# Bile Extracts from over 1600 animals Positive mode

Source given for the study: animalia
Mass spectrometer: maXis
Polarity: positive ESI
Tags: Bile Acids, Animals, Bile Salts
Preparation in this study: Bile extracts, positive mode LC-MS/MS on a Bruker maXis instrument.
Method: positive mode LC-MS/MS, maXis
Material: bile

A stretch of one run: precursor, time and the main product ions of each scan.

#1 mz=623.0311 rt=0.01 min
mz         rel. int.
540.0068   1.00
623.0320   0.93
477.9904   0.38
558.0184   0.32
475.9933   0.22
393.9702   0.21
455.9877   0.18
415.9723   0.15
541.0105   0.14
413.9769   0.13
331.9543   0.13
351.9599   0.09
289.9442   0.07
457.9841   0.07

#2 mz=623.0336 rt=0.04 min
mz         rel. int.
540.0059   1.00
623.0324   0.85
477.9899   0.39
558.0186   0.34
475.9951   0.26
393.9701   0.25
455.9894   0.19
413.9773   0.16
331.9523   0.13
415.9729   0.13
541.0055   0.12
351.9599   0.08
289.9423   0.07
457.9817   0.07

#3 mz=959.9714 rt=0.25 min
mz         rel. int.
226.9528   1.00
242.9262   0.51
158.9638   0.33
430.9186   0.29
174.9391   0.17
288.9265   0.16
362.9108   0.14
446.8793   0.13
378.8903   0.12
272.9454   0.12
498.9105   0.11
408.9296   0.08
634.8777   0.08
566.8831   0.07

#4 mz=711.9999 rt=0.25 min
mz         rel. int.
226.9520   1.00
242.9283   0.56
305.9631   0.26
158.9629   0.22
362.9175   0.18
304.8957   0.16
430.9073   0.16
169.9785   0.11
644.0237   0.10
255.9803   0.09
174.9352   0.08
216.9257   0.08
378.8963   0.08
234.8916   0.08

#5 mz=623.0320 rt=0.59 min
mz         rel. int.
540.0071   1.00
623.0312   0.83
477.9918   0.38
558.0139   0.35
475.9931   0.24
455.9879   0.22
393.9696   0.22
413.9761   0.17
415.9730   0.16
331.9546   0.15
541.0096   0.13
289.9450   0.11
351.9618   0.09
457.9839   0.08

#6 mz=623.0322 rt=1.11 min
mz         rel. int.
540.0058   1.00
623.0327   0.85
477.9884   0.38
558.0178   0.33
475.9935   0.26
455.9886   0.22
393.9696   0.22
415.9699   0.16
413.9768   0.15
541.0092   0.13
331.9521   0.11
351.9597   0.10
457.9788   0.07
289.9431   0.07

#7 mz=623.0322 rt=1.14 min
mz         rel. int.
540.0062   1.00
623.0331   0.88
477.9895   0.39
558.0168   0.34
475.9925   0.26
393.9703   0.23
455.9870   0.22
413.9776   0.16
415.9724   0.14
331.9543   0.13
541.0068   0.13
351.9618   0.09
289.9442   0.09
457.9832   0.07

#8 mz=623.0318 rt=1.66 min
mz         rel. int.
540.0057   1.00
623.0302   0.92
477.9892   0.39
558.0193   0.36
393.9703   0.26
475.9935   0.24
455.9879   0.22
413.9764   0.18
415.9722   0.15
331.9538   0.12
541.0095   0.12
351.9579   0.10
289.9435   0.08
457.9804   0.06

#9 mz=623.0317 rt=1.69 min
mz         rel. int.
540.0054   1.00
623.0323   0.89
477.9882   0.42
558.0198   0.31
393.9691   0.25
455.9885   0.24
475.9956   0.21
413.9770   0.15
415.9702   0.15
331.9556   0.13
541.0081   0.13
351.9572   0.09
289.9406   0.07
457.9825   0.06

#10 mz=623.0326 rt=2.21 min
mz         rel. int.
540.0056   1.00
623.0317   0.88
477.9878   0.38
558.0183   0.32
475.9947   0.25
393.9710   0.22
455.9865   0.19
413.9750   0.15
415.9717   0.14
331.9520   0.12
541.0110   0.11
351.9608   0.09
289.9438   0.08
457.9837   0.07

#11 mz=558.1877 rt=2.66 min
mz         rel. int.
301.0709   1.00
302.0705   0.15
226.0294   0.10
279.0915   0.08
204.0440   0.05
303.0646   0.05
280.0972   0.03
302.0334   0.03
315.9099   0.03

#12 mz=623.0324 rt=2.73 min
mz         rel. int.
623.0319   1.00
540.0052   0.99
477.9879   0.40
558.0157   0.34
475.9919   0.26
393.9690   0.23
455.9876   0.22
413.9767   0.16
541.0092   0.15
415.9681   0.14
331.9529   0.11
351.9579   0.08
289.9434   0.07
290.9274   0.06

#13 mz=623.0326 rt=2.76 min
mz         rel. int.
540.0050   1.00
623.0312   0.90
477.9897   0.40
558.0140   0.34
393.9703   0.24
475.9944   0.23
455.9860   0.20
541.0107   0.12
413.9768   0.12
331.9544   0.12
415.9708   0.12
351.9607   0.10
289.9436   0.08
287.9469   0.07

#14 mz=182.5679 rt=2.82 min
mz         rel. int.
175.0671   1.00
163.0659   0.93
161.0476   0.82
148.0522   0.65
136.0488   0.59
162.0543   0.59
173.0510   0.58
159.9692   0.55
174.0622   0.46
136.9528   0.42
118.9429   0.41
153.1408   0.40
97.9691    0.37
141.9531   0.33

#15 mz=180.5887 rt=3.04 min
mz         rel. int.
163.0636   1.00
148.0531   0.86
163.0406   0.67
131.9743   0.62
164.0661   0.60
175.0705   0.54
97.9685    0.51
113.9650   0.47
136.0537   0.45
153.1384   0.40
154.9609   0.40
174.0579   0.33
134.0569   0.31
118.9390   0.30

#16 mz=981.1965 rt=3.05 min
mz         rel. int.
360.1687   1.00
316.1807   0.24
361.1720   0.21
317.1859   0.07

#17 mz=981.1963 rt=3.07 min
mz         rel. int.
360.1704   1.00
316.1810   0.31
361.1739   0.21
317.1817   0.05

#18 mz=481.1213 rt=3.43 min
mz         rel. int.
271.1061   1.00
317.1102   0.44
299.1022   0.29
257.0916   0.29
272.1126   0.15
229.0995   0.15
239.0827   0.14
318.1140   0.11
253.0950   0.11
243.1110   0.09
317.0627   0.08
273.1255   0.08
212.0682   0.07
215.0750   0.07

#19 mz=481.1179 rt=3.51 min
mz         rel. int.
271.1050   1.00
317.1159   0.23
257.0916   0.23
299.1024   0.20
272.1011   0.14
229.0991   0.12
254.0805   0.10
318.1214   0.08
258.0834   0.08
253.1007   0.08
273.1131   0.08
243.1130   0.07
256.0821   0.06
239.0833   0.06

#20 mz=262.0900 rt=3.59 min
mz         rel. int.
245.0718   1.00
222.0435   0.94
204.0325   0.83
217.0806   0.67
177.0812   0.30
131.9792   0.26
246.0785   0.22
203.9881   0.18
205.0299   0.16
132.9825   0.14
172.9957   0.14
206.9510   0.13
218.0729   0.13
200.0557   0.13

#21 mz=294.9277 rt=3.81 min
mz         rel. int.
163.9520   1.00
162.9455   0.91
131.9790   0.28
98.9986    0.16
164.9425   0.14
165.9559   0.14
155.0372   0.12
133.9788   0.11
255.1207   0.09
98.9750    0.08
227.0884   0.06
100.9952   0.06
162.8998   0.06
260.1028   0.05

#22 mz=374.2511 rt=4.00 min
mz         rel. int.
356.1395   1.00
243.0552   0.50
231.0547   0.30
261.0551   0.22
357.1471   0.16
295.0970   0.14
248.0495   0.13
249.0659   0.12
230.0490   0.10
135.1153   0.09
272.0739   0.09
322.1412   0.08
244.0644   0.07
127.1098   0.07

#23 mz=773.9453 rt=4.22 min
mz         rel. int.
462.2656   1.00
480.2760   0.42
463.2687   0.30
498.2858   0.28
337.2512   0.16
481.2799   0.13
516.2974   0.11
464.2677   0.10
499.2902   0.08
482.2758   0.04
338.2543   0.04
517.2992   0.03

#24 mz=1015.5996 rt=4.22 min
mz         rel. int.
462.2667   1.00
480.2773   0.50
463.2673   0.32
498.2899   0.22
337.2493   0.18
481.2761   0.14
464.2599   0.12
338.2575   0.08
516.2958   0.07
482.2681   0.05
499.2942   0.05
499.2629   0.05
462.1353   0.04
465.2842   0.03

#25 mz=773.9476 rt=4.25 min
mz         rel. int.
462.2662   1.00
480.2766   0.51
463.2698   0.28
498.2866   0.26
337.2514   0.19
481.2812   0.16
464.2664   0.09
516.2955   0.09
499.2901   0.08
338.2523   0.05
482.2774   0.05
319.2415   0.03

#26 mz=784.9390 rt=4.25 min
mz         rel. int.
462.2659   1.00
538.2787   0.91
463.2641   0.33
480.2760   0.32
539.2782   0.27
520.2686   0.23
498.2875   0.22
337.2562   0.15
516.2987   0.14
464.2635   0.12
481.2771   0.10
502.2635   0.07
413.2719   0.06
540.2811   0.06

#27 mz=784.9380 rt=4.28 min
mz         rel. int.
538.2836   1.00
462.2649   0.98
480.2789   0.44
463.2697   0.36
520.2688   0.31
516.2984   0.25
539.2850   0.25
498.2908   0.19
464.2677   0.14
481.2769   0.14
540.2802   0.12
337.2503   0.12
521.2729   0.09
502.2569   0.08

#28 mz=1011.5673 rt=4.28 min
mz         rel. int.
462.2660   1.00
480.2772   0.58
463.2648   0.24
516.2995   0.21
481.2837   0.18
498.2880   0.15
337.2485   0.13
208.0650   0.11
464.2775   0.10
482.2776   0.05
462.1694   0.05
517.3037   0.05
478.2608   0.05
499.2983   0.05

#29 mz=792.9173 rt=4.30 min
mz         rel. int.
462.2646   1.00
480.2805   0.90
464.2796   0.36
520.2732   0.36
463.2646   0.32
337.2502   0.28
481.2868   0.27
498.2837   0.23
538.2794   0.19
465.2880   0.16
462.1897   0.14
500.2079   0.14
516.3049   0.14
502.2495   0.13

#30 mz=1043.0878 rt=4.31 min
mz         rel. int.
480.2774   1.00
462.2650   0.98
464.2854   0.70
498.2871   0.65
516.3030   0.36
482.2914   0.32
481.2823   0.30
520.2730   0.26
463.2642   0.26
499.2893   0.23
465.2879   0.20
500.3014   0.19
522.2814   0.12
538.2852   0.11

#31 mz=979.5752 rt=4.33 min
mz         rel. int.
464.2811   1.00
465.2822   0.28
462.2672   0.13
482.2931   0.10
466.2832   0.07
463.2709   0.04
339.2724   0.04
483.2951   0.03

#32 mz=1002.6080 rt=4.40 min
mz         rel. int.
464.2814   1.00
465.2849   0.36
482.2913   0.17
466.2827   0.11
483.2948   0.05
500.3020   0.04

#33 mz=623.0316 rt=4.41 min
mz         rel. int.
540.0057   1.00
623.0317   0.94
477.9891   0.37
558.0173   0.31
475.9922   0.21
393.9694   0.20
455.9865   0.20
415.9715   0.14
413.9761   0.13
541.0063   0.11
331.9528   0.10
351.9603   0.09
289.9398   0.06
559.0211   0.05

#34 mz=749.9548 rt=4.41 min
mz         rel. int.
464.2810   1.00
465.2847   0.31
482.2920   0.13
466.2822   0.09
483.2950   0.04
339.2676   0.04

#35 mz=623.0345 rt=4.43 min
mz         rel. int.
623.0314   1.00
540.0063   0.99
477.9896   0.38
558.0169   0.32
475.9917   0.22
393.9701   0.20
455.9878   0.19
413.9759   0.14
415.9735   0.14
541.0095   0.13
331.9518   0.11
351.9602   0.09
289.9434   0.08
457.9840   0.06

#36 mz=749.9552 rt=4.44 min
mz         rel. int.
464.2807   1.00
465.2849   0.31
482.2926   0.12
466.2839   0.09
339.2667   0.04
483.2947   0.04

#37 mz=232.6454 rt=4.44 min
mz         rel. int.
126.0210   1.00
161.1331   0.24
105.0693   0.16
119.0815   0.14
145.1034   0.12
135.1191   0.12
147.1147   0.12
159.1155   0.11
108.0090   0.11
133.0994   0.10
128.0185   0.08
201.1580   0.08
213.1643   0.08
131.0851   0.08

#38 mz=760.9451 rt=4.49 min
mz         rel. int.
464.2823   1.00
522.2839   0.62
465.2863   0.34
486.2664   0.27
504.2720   0.26
523.2880   0.17
482.2903   0.13
466.2808   0.09
505.2758   0.08
487.2666   0.07
524.2876   0.05
483.2932   0.04
506.2813   0.03
500.2952   0.03

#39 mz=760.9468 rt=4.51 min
mz         rel. int.
464.2820   1.00
522.2853   0.68
465.2854   0.32
504.2741   0.31
486.2641   0.28
523.2877   0.18
482.2939   0.15
466.2830   0.10
505.2764   0.08
487.2625   0.08
524.2881   0.07
483.2974   0.05

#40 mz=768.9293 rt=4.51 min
mz         rel. int.
464.2808   1.00
465.2825   0.36
522.2794   0.14
466.2782   0.11
502.2267   0.07
482.2865   0.06
339.2662   0.05
201.1647   0.05
504.2744   0.04
208.0641   0.04
486.2626   0.03
126.0224   0.03
523.2815   0.03

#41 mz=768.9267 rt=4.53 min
mz         rel. int.
464.2812   1.00
465.2863   0.29
522.2856   0.12
502.2328   0.09
466.2838   0.09
339.2697   0.08
482.2945   0.06
486.2621   0.06
523.2864   0.04
504.2649   0.04
201.1608   0.04
126.0200   0.03

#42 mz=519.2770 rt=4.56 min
mz         rel. int.
486.2617   1.00
464.2813   0.87
148.0037   0.65
502.2274   0.55
465.2812   0.32
339.2674   0.19
504.2736   0.18
201.1630   0.17
503.2302   0.14
126.0212   0.13
208.0639   0.12
466.2874   0.10
215.1765   0.10
175.1473   0.09

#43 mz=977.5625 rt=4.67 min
mz         rel. int.
478.2611   1.00
464.2808   0.92
479.2647   0.30
465.2866   0.26
353.2448   0.14
460.2457   0.08
466.2769   0.08
480.2618   0.07
482.2936   0.07
335.2366   0.06
354.2595   0.03
208.0644   0.03
339.2659   0.03

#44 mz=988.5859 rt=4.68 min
mz         rel. int.
464.2805   1.00
478.2635   0.56
482.2930   0.40
465.2851   0.30
479.2677   0.14
483.2978   0.13
500.3055   0.11
466.2857   0.09
480.2659   0.06
501.3020   0.04
484.2887   0.04

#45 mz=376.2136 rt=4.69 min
mz         rel. int.
241.0964   1.00
283.1038   0.59
255.1111   0.30
226.0747   0.23
242.1010   0.17
229.0981   0.14
240.0859   0.12
284.1075   0.12
227.0789   0.10
227.1199   0.09
374.2839   0.09
256.1121   0.09
119.0842   0.06
301.1169   0.05

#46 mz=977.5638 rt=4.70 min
mz         rel. int.
478.2622   1.00
464.2816   0.85
479.2614   0.33
465.2835   0.30
353.2452   0.14
482.2872   0.09
480.2639   0.08
460.2504   0.08
335.2387   0.07
466.2816   0.05
483.2984   0.04
354.2519   0.03

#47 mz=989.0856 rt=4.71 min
mz         rel. int.
464.2820   1.00
478.2629   0.57
482.2898   0.35
465.2832   0.33
479.2599   0.18
500.3086   0.16
483.2990   0.15
522.2891   0.09
480.2630   0.08
466.2833   0.06
501.3134   0.03

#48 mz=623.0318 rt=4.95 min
mz         rel. int.
540.0061   1.00
623.0318   1.00
477.9880   0.44
558.0204   0.37
393.9706   0.22
475.9933   0.21
455.9870   0.19
415.9724   0.15
413.9754   0.13
541.0083   0.13
331.9514   0.10
289.9416   0.09
351.9588   0.07
457.9888   0.07

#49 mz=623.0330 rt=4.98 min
mz         rel. int.
540.0047   1.00
623.0316   0.99
477.9907   0.43
558.0164   0.32
393.9681   0.24
475.9919   0.22
455.9881   0.19
413.9756   0.17
415.9731   0.16
331.9531   0.14
541.0061   0.13
289.9425   0.10
351.9595   0.09
457.9778   0.07

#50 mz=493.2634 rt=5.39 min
mz         rel. int.
395.2926   1.00
413.3028   0.42
396.2969   0.30
95.0846    0.28
267.1733   0.19
109.0974   0.17
97.0649    0.16
159.1196   0.15
295.2047   0.14
213.1265   0.13
175.1146   0.13
162.1000   0.12
149.1001   0.11
337.2497   0.11

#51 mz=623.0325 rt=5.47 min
mz         rel. int.
540.0067   1.00
623.0328   0.98
477.9877   0.42
558.0209   0.36
475.9935   0.26
393.9687   0.25
455.9877   0.20
413.9760   0.18
415.9737   0.15
331.9537   0.15
541.0067   0.14
351.9600   0.10
289.9408   0.08
269.9338   0.06

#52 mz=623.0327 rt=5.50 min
mz         rel. int.
540.0071   1.00
623.0317   0.96
477.9889   0.33
558.0153   0.32
475.9942   0.28
393.9709   0.26
455.9859   0.18
415.9728   0.17
413.9751   0.16
331.9533   0.14
541.0103   0.11
351.9608   0.10
289.9430   0.08
457.9817   0.06

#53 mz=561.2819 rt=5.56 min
mz         rel. int.
142.9364   1.00
561.2792   0.35
441.3395   0.13
340.1962   0.08
559.2573   0.08
213.1581   0.07
357.2211   0.06
159.1022   0.06
147.9912   0.05
187.1490   0.05
183.9673   0.05
357.2550   0.05
358.2184   0.05
144.9388   0.05

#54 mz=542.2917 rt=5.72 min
mz         rel. int.
148.0045   1.00
542.2861   0.27
417.2836   0.19
416.2943   0.19
539.2388   0.11
184.0715   0.11
142.9373   0.09
150.0025   0.09
418.2835   0.08
149.0041   0.07
540.2580   0.06
189.1544   0.06
257.2221   0.05
251.0609   0.05

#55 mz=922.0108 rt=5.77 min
mz         rel. int.
922.0148   1.00
677.9653   0.06
319.9406   0.04
671.2869   0.04
107.0871   0.03
471.3148   0.03
142.9401   0.03
372.1128   0.03
584.3008   0.03
586.2597   0.03
504.2665   0.02
486.2735   0.02
746.2202   0.02
297.1190   0.02

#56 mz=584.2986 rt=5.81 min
mz         rel. int.
584.2993   1.00
411.2861   0.56
179.0466   0.16
173.0995   0.13
95.0847    0.12
162.0228   0.11
558.0023   0.08
310.0820   0.07
524.2404   0.07
121.1034   0.07
149.1070   0.06
130.0511   0.06
144.0079   0.06
163.1111   0.06

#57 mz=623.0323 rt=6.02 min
mz         rel. int.
623.0327   1.00
540.0051   0.95
477.9896   0.37
558.0195   0.27
393.9705   0.26
475.9951   0.22
455.9886   0.16
413.9787   0.13
415.9721   0.13
351.9612   0.11
331.9557   0.10
541.0112   0.10
457.9867   0.07
373.9696   0.05

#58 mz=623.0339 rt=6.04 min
mz         rel. int.
540.0054   1.00
623.0303   0.81
477.9861   0.42
558.0154   0.31
393.9705   0.23
475.9957   0.23
455.9853   0.20
413.9760   0.17
541.0104   0.13
331.9523   0.13
415.9701   0.11
351.9629   0.10
289.9404   0.10
478.9865   0.08

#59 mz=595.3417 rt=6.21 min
mz         rel. int.
595.3477   1.00
537.3375   0.07
365.3260   0.03
345.1555   0.03
537.2343   0.03
156.0965   0.03
185.0385   0.03
457.2648   0.03
186.1404   0.02
575.2890   0.02
215.1763   0.02
257.1098   0.02
514.1326   0.02
355.1718   0.02

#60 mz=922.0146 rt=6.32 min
mz         rel. int.
922.0099   1.00
301.1575   0.04
303.2396   0.04
164.9169   0.04
168.8616   0.04
239.0833   0.03
841.0408   0.03
163.1496   0.03
320.9289   0.03
109.0997   0.03

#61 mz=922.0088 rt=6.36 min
mz         rel. int.
922.0093   1.00
301.1408   0.66
302.1452   0.12
164.9194   0.06
303.1509   0.05
403.2904   0.05
677.9736   0.04
301.0658   0.04
790.0158   0.04
452.9506   0.04
316.8875   0.04
216.9169   0.04
529.2301   0.04
735.0753   0.03

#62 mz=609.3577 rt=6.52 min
mz         rel. int.
609.3604   1.00
551.3519   0.11
552.3553   0.02
523.2468   0.01
121.0715   0.01
221.1186   0.01
537.2388   0.01
246.0735   0.01
406.2850   0.01
164.9260   0.01
246.0477   0.01
331.1810   0.01
568.2894   0.01
207.0820   0.01

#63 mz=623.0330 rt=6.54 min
mz         rel. int.
540.0087   1.00
623.0328   0.98
477.9890   0.42
558.0139   0.41
393.9720   0.24
475.9973   0.23
455.9889   0.21
413.9753   0.16
331.9553   0.14
541.0053   0.14
415.9700   0.14
351.9671   0.09
329.9532   0.07
289.9376   0.07

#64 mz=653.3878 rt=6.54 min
mz         rel. int.
653.3915   1.00
595.3796   0.06
184.0603   0.03
504.2863   0.02
523.2735   0.02
544.2256   0.02
375.2642   0.02
200.8277   0.02
246.1076   0.02
499.1300   0.02
140.0518   0.02
477.3188   0.02
120.9886   0.02
163.0819   0.02

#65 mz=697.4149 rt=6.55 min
mz         rel. int.
697.4150   1.00
639.3560   0.05
147.0868   0.05
639.4070   0.05
381.2693   0.05
175.1422   0.05
518.2085   0.04
293.2533   0.04
378.1407   0.04
380.2256   0.04
191.0359   0.04
538.2362   0.04
523.2578   0.04
148.0872   0.04

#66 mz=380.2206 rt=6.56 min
mz         rel. int.
380.2215   1.00
357.1960   0.04
271.1740   0.04
189.1278   0.03
252.1917   0.03
180.9129   0.03

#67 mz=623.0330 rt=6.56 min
mz         rel. int.
540.0055   1.00
623.0324   0.90
477.9901   0.38
558.0159   0.34
393.9687   0.28
475.9920   0.22
455.9856   0.21
413.9749   0.20
415.9708   0.19
541.0130   0.17
331.9522   0.11
289.9448   0.10
351.9637   0.10
457.9868   0.09

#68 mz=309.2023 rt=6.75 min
mz         rel. int.
279.0750   1.00
264.0507   0.18
280.0795   0.08
121.1006   0.07
135.1128   0.05
109.0988   0.04
210.0772   0.04
149.1296   0.03
107.0767   0.03
149.1020   0.03
259.0750   0.03
265.0602   0.03
117.0698   0.03
95.0880    0.03

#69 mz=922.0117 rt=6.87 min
mz         rel. int.
922.0024   1.00
301.1364   0.18
226.9517   0.06
544.2734   0.05
303.1890   0.04
789.9825   0.04
303.1411   0.04
184.0665   0.04
241.0745   0.04
426.2819   0.04
240.0823   0.04

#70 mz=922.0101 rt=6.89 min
mz         rel. int.
922.0137   1.00
301.1410   0.32
302.1508   0.07
554.7676   0.06
302.1062   0.06
407.0783   0.05
146.9750   0.04
267.0941   0.04
278.8776   0.04
206.8977   0.04
677.9646   0.04
592.8410   0.04

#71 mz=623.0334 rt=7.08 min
mz         rel. int.
540.0074   1.00
623.0322   0.99
477.9839   0.47
558.0166   0.34
475.9872   0.26
455.9859   0.22
393.9677   0.20
413.9768   0.17
415.9702   0.15
541.0038   0.15
289.9413   0.12
331.9460   0.12
351.9527   0.11
457.9848   0.10

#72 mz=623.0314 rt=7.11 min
mz         rel. int.
540.0053   1.00
623.0311   0.80
477.9883   0.39
558.0181   0.30
475.9938   0.26
393.9706   0.22
455.9866   0.15
541.0103   0.14
415.9678   0.13
413.9756   0.11
331.9474   0.10
289.9420   0.10
351.9590   0.10
457.9879   0.08

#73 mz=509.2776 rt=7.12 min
mz         rel. int.
453.2046   1.00
507.3438   0.54
506.2677   0.43
454.2068   0.41
334.3223   0.37
281.1563   0.35

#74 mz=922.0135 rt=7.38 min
mz         rel. int.
922.0159   1.00
301.1155   0.13
146.9813   0.07
216.9287   0.05
302.1454   0.05
725.5350   0.04
202.9616   0.04
522.8278   0.04
226.9443   0.04
352.8945   0.04
201.9696   0.04
727.4879   0.04
448.3012   0.04

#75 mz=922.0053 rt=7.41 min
mz         rel. int.
922.0151   1.00
301.1402   0.18
226.9509   0.11
644.0281   0.09
200.9393   0.08
790.0197   0.07
301.0864   0.05
666.4443   0.05

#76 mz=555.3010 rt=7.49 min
mz         rel. int.
555.3084   1.00
154.9786   0.16
154.9524   0.11
241.0733   0.08
539.3392   0.06
245.1139   0.05
344.8665   0.05
425.3302   0.05

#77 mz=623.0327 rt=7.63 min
mz         rel. int.
623.0317   1.00
540.0058   0.89
558.0162   0.40
477.9875   0.35
475.9930   0.28
393.9721   0.22
541.0137   0.13
331.9517   0.13
455.9822   0.13
415.9720   0.12
413.9741   0.12
395.9670   0.09
289.9414   0.09
287.9491   0.09

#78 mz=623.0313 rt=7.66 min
mz         rel. int.
623.0334   1.00
540.0069   0.95
477.9847   0.43
393.9689   0.35
558.0176   0.31
475.9875   0.26
455.9857   0.25
415.9742   0.15
541.0153   0.14
413.9676   0.12
351.9570   0.11
331.9510   0.09
289.9406   0.09
457.9885   0.08

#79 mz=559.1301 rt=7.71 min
mz         rel. int.
559.1294   1.00
225.0635   0.02
299.0513   0.02
227.0421   0.02
300.0531   0.02
301.0652   0.02
225.0180   0.01
305.0301   0.01
357.0526   0.01
223.0653   0.01
219.9166   0.01
285.0186   0.01
229.0361   0.01
297.0285   0.01

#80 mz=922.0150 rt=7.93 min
mz         rel. int.
922.0111   1.00
200.9511   0.17
301.1141   0.12
301.1425   0.12
226.9467   0.11
336.9290   0.08
479.9260   0.06
216.9189   0.06
440.8752   0.06
603.2040   0.06
260.9037   0.06
328.8316   0.05
388.8813   0.05

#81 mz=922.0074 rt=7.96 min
mz         rel. int.
922.0188   1.00
200.9467   0.11
301.1190   0.10
226.9487   0.09
378.9106   0.08
158.9556   0.06
302.1328   0.06
310.9388   0.06
218.9115   0.06
350.8166   0.05
216.9255   0.05
287.0018   0.05
688.3575   0.05

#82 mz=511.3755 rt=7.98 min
mz         rel. int.
511.3723   1.00
189.1181   0.06
193.1101   0.06
171.0951   0.06
95.0815    0.05
226.1197   0.05
303.1560   0.05

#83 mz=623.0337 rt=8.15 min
mz         rel. int.
540.0087   1.00
623.0370   0.70
477.9896   0.30
558.0136   0.26
475.9884   0.19
393.9642   0.18
455.9884   0.18
331.9498   0.13
541.0101   0.13
415.9686   0.12
351.9619   0.11
413.9778   0.10
457.9885   0.07
539.9189   0.07

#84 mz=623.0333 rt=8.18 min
mz         rel. int.
540.0081   1.00
623.0311   0.80
558.0158   0.35
477.9827   0.34
475.9967   0.26
393.9718   0.24
455.9829   0.21
415.9688   0.19
413.9749   0.17
541.0118   0.17
351.9533   0.13
331.9490   0.11
353.9432   0.09
289.9452   0.09

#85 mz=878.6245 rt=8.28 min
mz         rel. int.
264.2667   1.00
518.5003   0.46
536.5005   0.35
265.2716   0.25
520.4966   0.18
537.5040   0.17
519.4884   0.17
506.4857   0.15
252.2709   0.15
216.9291   0.13
226.9483   0.13
282.2743   0.13
507.4900   0.11
158.9491   0.09

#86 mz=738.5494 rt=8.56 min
mz         rel. int.
738.5499   1.00
184.0702   0.17
216.9232   0.16
200.9471   0.12
558.4786   0.07
226.9529   0.07
206.8642   0.07
164.0094   0.07
163.0395   0.05
137.1329   0.04
263.2366   0.04
185.0751   0.04
200.0026   0.04
271.9902   0.04

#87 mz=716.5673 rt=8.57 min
mz         rel. int.
264.2671   1.00
184.0731   0.59
265.2701   0.27
252.2680   0.17
216.9262   0.17
200.9542   0.17
301.1368   0.15
518.5142   0.13
226.9465   0.11
242.9440   0.11
174.9485   0.11
310.9280   0.11
218.9235   0.10
265.2393   0.08

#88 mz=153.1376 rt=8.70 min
mz         rel. int.
153.1359   1.00
125.1037   0.16
96.0801    0.09
111.0909   0.05
98.0827    0.03
125.0709   0.03

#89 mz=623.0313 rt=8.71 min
mz         rel. int.
623.0311   1.00
540.0077   0.99
477.9905   0.57
558.0203   0.38
475.9971   0.30
415.9731   0.28
351.9580   0.25
226.9487   0.22
393.9649   0.19
455.9905   0.17
541.0203   0.17
158.9670   0.17
413.9702   0.16
331.9482   0.13

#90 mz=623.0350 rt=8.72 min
mz         rel. int.
540.0047   1.00
623.0308   0.92
477.9903   0.43
475.9891   0.33
393.9692   0.30
558.0142   0.29
455.9911   0.25
415.9731   0.24
413.9689   0.17
226.9508   0.11
331.9526   0.11
216.9212   0.09
291.9203   0.09
274.9313   0.08

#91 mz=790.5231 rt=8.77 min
mz         rel. int.
184.0743   1.00
164.0085   0.26
185.0733   0.12
649.5160   0.11
341.3093   0.10
200.9467   0.09
120.9606   0.09
226.9447   0.08
216.9147   0.08
748.4919   0.08
651.5298   0.08
650.5099   0.07
326.8975   0.06
649.4780   0.06
